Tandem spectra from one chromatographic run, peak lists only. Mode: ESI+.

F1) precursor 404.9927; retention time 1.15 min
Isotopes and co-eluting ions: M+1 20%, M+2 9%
m/z,rel_int
56.4538,759
68.6021,755
78.7793,865
85.3707,854
90.3148,762
102.6115,833
137.3642,815
298.1888,1000
335.8481,908

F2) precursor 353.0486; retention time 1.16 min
m/z,rel_int
59.6839,720
65.1413,749
88.2812,820
102.6626,889
112.4582,714
128.9533,1000
141.3063,938
166.1752,877
179.5228,852
303.4274,865

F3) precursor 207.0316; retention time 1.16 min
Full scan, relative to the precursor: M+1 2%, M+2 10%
m/z,rel_int
120.0211,340
142.0348,364
143.0367,1000
149.8992,318
161.0470,520

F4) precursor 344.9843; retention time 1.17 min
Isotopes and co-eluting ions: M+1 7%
m/z,rel_int
104.9925,904
134.0849,137
140.9901,162
243.7827,162
261.0306,1000
303.0548,265

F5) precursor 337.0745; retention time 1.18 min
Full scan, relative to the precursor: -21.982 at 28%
m/z,rel_int
53.9895,20
118.0869,26
164.8867,27
189.8967,25
204.1550,32
270.8307,27
337.0747,1000

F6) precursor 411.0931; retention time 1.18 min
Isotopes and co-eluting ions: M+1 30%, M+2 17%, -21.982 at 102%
m/z,rel_int
78.9280,7
98.8889,6
196.0169,8
226.0303,8
247.0045,9
284.9503,7
380.7835,8
408.0743,7
411.0935,1000

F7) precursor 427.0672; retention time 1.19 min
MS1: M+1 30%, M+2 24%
m/z,rel_int
64.0064,839
89.9456,695
94.9123,910
119.9300,902
141.8630,800
156.9099,784
286.0032,1000
300.1041,906
301.2086,946

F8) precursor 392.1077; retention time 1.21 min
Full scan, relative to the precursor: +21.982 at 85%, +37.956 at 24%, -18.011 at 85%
m/z,rel_int
91.0579,695
168.0567,443
224.0641,519
225.0614,359
226.0436,502
226.0632,344
227.0408,658
228.0415,688
301.0567,267
302.0590,1000

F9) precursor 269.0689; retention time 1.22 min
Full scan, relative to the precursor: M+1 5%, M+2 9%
m/z,rel_int
94.1304,103
104.9929,771
132.0945,113
167.0549,562
209.1015,114
227.0215,1000
227.0401,208
229.0011,476
247.0118,263
251.1991,130

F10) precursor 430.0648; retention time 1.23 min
m/z,rel_int
104.8649,819
166.1087,867
187.9982,1000
363.1757,979

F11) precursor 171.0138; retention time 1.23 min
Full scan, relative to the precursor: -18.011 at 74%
m/z,rel_int
72.0450,670
89.0714,1000
171.0152,466

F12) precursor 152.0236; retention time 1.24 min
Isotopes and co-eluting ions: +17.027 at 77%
m/z,rel_int
53.1280,700
54.4847,634
81.7620,800
110.0603,1000

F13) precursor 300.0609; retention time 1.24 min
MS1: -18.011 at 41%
m/z,rel_int
58.9093,8
91.0579,28
269.9979,18
282.0522,48
284.0262,60
285.0275,18
286.0294,89
300.0622,1000

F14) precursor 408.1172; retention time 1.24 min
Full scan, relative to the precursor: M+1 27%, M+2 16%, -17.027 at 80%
m/z,rel_int
50.0520,63
51.9328,57
73.0475,211
91.0580,1000
120.0407,73
342.9970,247
344.9769,313
359.0278,851

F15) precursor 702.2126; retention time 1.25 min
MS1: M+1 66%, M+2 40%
m/z,rel_int
77.0841,877
172.7909,1000
454.1672,858
540.9942,988

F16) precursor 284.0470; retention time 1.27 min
m/z,rel_int
223.0638,101
224.0642,695
225.0425,245
226.0432,1000
227.0214,33
228.0229,99

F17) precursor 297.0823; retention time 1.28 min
m/z,rel_int
73.0477,69
91.0580,169
225.0431,111
265.0204,59
266.9990,179
281.0508,269
283.0305,1000

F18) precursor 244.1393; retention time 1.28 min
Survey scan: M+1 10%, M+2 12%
m/z,rel_int
101.0084,96
119.0192,1000
137.0295,605
142.0350,591
160.0454,242
161.0659,669
179.0764,708
184.0821,44
202.0933,31

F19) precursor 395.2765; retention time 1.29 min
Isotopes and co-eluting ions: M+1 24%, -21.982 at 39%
m/z,rel_int
53.6678,110
58.3360,114
58.4416,133
84.8392,116
97.7932,129
103.1845,125
263.8135,137
395.2764,1000

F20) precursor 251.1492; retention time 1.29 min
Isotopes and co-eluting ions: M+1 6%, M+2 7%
m/z,rel_int
133.0653,36
149.0451,130
167.0554,1000
209.1026,218

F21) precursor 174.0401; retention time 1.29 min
m/z,rel_int
67.0971,853
72.9160,874
84.9098,906
90.8983,861
94.1259,833
119.0797,907
130.1140,1000
135.0516,834
139.0646,919
150.8152,874

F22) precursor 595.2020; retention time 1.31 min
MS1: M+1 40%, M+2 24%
m/z,rel_int
59.0613,1000
62.0812,420
63.6366,359
93.3562,447
151.7044,419
153.6052,482
175.8781,454
318.4946,520

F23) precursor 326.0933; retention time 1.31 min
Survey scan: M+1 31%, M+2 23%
m/z,rel_int
176.9655,146
243.0221,130
261.0306,1000
295.0758,133
312.1098,130

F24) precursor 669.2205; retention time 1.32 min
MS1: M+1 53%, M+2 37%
m/z,rel_int
50.5157,471
59.0611,1000
101.4308,500

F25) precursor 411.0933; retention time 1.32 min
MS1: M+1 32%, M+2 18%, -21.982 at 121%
m/z,rel_int
85.9297,18
152.0217,19
166.8569,19
237.7671,20
411.0936,1000

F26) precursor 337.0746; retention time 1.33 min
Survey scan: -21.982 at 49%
m/z,rel_int
60.7401,310
70.6551,320
89.4940,393
92.9455,382
95.6106,339
103.7600,442
245.3653,415
249.2043,409
292.4117,377
337.0760,1000

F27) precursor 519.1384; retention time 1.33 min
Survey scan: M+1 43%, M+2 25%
m/z,rel_int
60.2334,553
88.2085,542
107.3232,531
256.4575,520
299.0610,1000
366.5529,637

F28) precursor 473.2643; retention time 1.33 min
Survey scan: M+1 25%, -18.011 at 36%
m/z,rel_int
59.0613,1000
103.0604,434
130.9187,509
211.9057,442

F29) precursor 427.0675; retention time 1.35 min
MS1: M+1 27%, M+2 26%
m/z,rel_int
55.9421,725
81.2177,782
87.6660,1000
105.4353,738
130.3484,784
156.7682,711
168.3539,829
233.3404,808
321.0611,863
347.2083,808

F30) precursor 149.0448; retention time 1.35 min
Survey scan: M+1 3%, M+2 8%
m/z,rel_int
91.0584,716
93.0371,442
105.0338,431
121.0286,1000
149.0450,939

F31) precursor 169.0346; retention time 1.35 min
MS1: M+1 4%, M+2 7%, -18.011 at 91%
m/z,rel_int
86.0972,410
169.0350,1000

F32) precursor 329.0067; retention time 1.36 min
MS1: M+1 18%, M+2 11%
m/z,rel_int
56.9384,123
104.9928,1000
227.0222,390
229.0006,235
247.0078,188

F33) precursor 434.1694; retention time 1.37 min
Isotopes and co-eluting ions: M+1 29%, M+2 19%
m/z,rel_int
66.9507,737
73.9174,662
218.9769,778
252.9201,1000

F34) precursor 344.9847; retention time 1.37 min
m/z,rel_int
104.9925,493
131.9834,155
177.1948,148
241.1859,194
261.0301,1000
303.0550,164

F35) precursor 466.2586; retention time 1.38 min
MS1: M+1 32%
m/z,rel_int
80.9572,449
89.8769,570
136.9335,550
191.1066,1000
262.1845,604

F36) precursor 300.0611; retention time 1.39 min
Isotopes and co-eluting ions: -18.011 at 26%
m/z,rel_int
245.1048,38
284.0288,46
286.0290,66
300.0622,1000

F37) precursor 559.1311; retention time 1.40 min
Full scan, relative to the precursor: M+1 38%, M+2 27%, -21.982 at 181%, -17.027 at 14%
m/z,rel_int
58.9493,762
62.1739,805
64.5484,886
88.3979,792
116.0156,802
325.4262,1000

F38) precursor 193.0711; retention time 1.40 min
m/z,rel_int
54.5060,245
79.2205,319
99.2657,318
122.7128,316
153.3748,325
169.0526,1000

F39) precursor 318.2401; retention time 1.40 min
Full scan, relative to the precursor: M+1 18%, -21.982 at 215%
m/z,rel_int
50.5539,645
91.5849,761
91.7640,833
116.4570,784
131.7083,847
175.9354,1000
184.0418,815

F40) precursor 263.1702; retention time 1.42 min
m/z,rel_int
75.0656,51
101.0089,83
104.9928,257
106.1173,49
119.0192,917
137.0294,544
161.0412,62
161.0659,1000
179.0516,83
179.0762,692

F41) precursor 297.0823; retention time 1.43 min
m/z,rel_int
73.0475,117
91.0579,205
225.0428,122
265.0210,37
266.9987,156
281.0508,286
283.0302,1000

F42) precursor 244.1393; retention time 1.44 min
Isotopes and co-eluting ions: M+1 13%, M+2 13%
m/z,rel_int
101.0090,81
119.0192,1000
137.0295,714
142.0350,625
143.0557,37
160.0454,306
161.0659,954
179.0764,902
184.0821,60

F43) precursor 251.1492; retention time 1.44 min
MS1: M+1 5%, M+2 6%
m/z,rel_int
135.0804,43
149.0445,118
167.0555,1000
169.0350,44
209.1021,215

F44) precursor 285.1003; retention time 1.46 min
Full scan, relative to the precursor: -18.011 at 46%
m/z,rel_int
71.0863,51
85.1017,45
95.0861,34
147.9851,39
225.0426,1000
225.0618,392
227.0214,218
227.0406,733
229.0200,65
261.0298,77

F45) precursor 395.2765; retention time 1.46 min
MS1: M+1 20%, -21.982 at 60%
m/z,rel_int
255.7939,331
326.9305,287
374.2956,285
395.2775,1000

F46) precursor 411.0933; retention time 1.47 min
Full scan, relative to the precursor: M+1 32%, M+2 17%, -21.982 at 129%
m/z,rel_int
97.8721,15
175.1788,16
187.7873,16
411.0933,1000

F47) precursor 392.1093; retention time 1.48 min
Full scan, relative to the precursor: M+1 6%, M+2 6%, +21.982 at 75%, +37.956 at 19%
m/z,rel_int
91.0583,1000
91.9375,401
174.0378,422
216.7480,421
224.0643,591
225.0617,407
226.0611,448
302.0620,511
323.2104,434

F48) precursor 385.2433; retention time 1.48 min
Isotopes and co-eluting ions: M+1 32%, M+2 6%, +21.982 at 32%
m/z,rel_int
105.0903,219
109.9942,222
151.1020,273
175.0453,1000
214.1686,273
303.7466,276
363.1499,248

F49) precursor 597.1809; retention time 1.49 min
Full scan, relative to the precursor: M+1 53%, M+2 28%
m/z,rel_int
55.9719,248
59.0612,1000
71.8806,264
198.0575,330

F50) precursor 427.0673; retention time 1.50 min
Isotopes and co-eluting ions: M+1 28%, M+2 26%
m/z,rel_int
160.1182,942
196.2119,830
255.1353,785
336.1823,826
359.0249,814
401.6890,1000

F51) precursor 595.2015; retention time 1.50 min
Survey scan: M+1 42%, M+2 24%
m/z,rel_int
59.0614,1000
170.1987,725
270.1568,709
277.9040,759
289.8297,785
289.8632,743
484.9103,847

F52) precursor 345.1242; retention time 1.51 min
m/z,rel_int
74.9215,151
84.0942,167
97.8807,174
104.9925,469
224.2354,162
261.0310,1000

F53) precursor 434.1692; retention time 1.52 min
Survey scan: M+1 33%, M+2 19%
m/z,rel_int
91.0580,1000
136.9114,550
161.8301,510
321.6671,573

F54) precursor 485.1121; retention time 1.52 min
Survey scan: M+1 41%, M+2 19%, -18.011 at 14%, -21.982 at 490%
m/z,rel_int
52.6378,15
53.8258,14
59.2570,14
92.1622,18
129.9273,17
131.9953,17
142.2423,18
485.1123,1000

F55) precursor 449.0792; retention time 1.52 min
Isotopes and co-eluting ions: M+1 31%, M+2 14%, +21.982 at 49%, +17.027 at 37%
m/z,rel_int
55.0082,109
73.0476,196
91.0579,1000
281.2914,137
344.9748,248
361.0255,245
363.0239,287

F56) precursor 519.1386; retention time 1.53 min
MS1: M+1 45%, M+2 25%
m/z,rel_int
51.8194,296
56.3958,360
68.4439,347
92.1562,453
160.6857,411
166.5176,361
167.0559,450
299.0632,1000
304.6483,494
506.3150,479

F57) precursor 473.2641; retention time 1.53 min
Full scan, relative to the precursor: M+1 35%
m/z,rel_int
52.1197,427
59.0612,1000
79.2274,359
83.7652,368
91.4678,357
122.2997,394
134.1057,402
178.0518,408
195.5844,484

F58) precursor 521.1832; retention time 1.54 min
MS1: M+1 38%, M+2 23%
m/z,rel_int
59.0613,1000
93.7159,34
299.0635,35

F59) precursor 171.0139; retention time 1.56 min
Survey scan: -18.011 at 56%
m/z,rel_int
53.0278,357
72.0452,461
74.9510,399
89.0718,554
126.0912,489
171.0137,1000

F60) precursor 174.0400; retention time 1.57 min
m/z,rel_int
64.0517,107
74.0072,108
90.9918,112
133.9406,136
146.1901,119
151.0244,181
169.0344,1000
171.9510,160

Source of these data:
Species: Homo sapiens
Acquired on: Thermo Scientific Q Exactive Orbitrap
Study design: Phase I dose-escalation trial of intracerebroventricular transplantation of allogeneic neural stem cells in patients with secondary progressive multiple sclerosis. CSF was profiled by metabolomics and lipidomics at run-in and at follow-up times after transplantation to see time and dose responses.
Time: run-in start (before transplantation)
Method: lipidomics positive mode
Treatment: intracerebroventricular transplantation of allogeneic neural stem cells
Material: cerebrospinal fluid
Clinical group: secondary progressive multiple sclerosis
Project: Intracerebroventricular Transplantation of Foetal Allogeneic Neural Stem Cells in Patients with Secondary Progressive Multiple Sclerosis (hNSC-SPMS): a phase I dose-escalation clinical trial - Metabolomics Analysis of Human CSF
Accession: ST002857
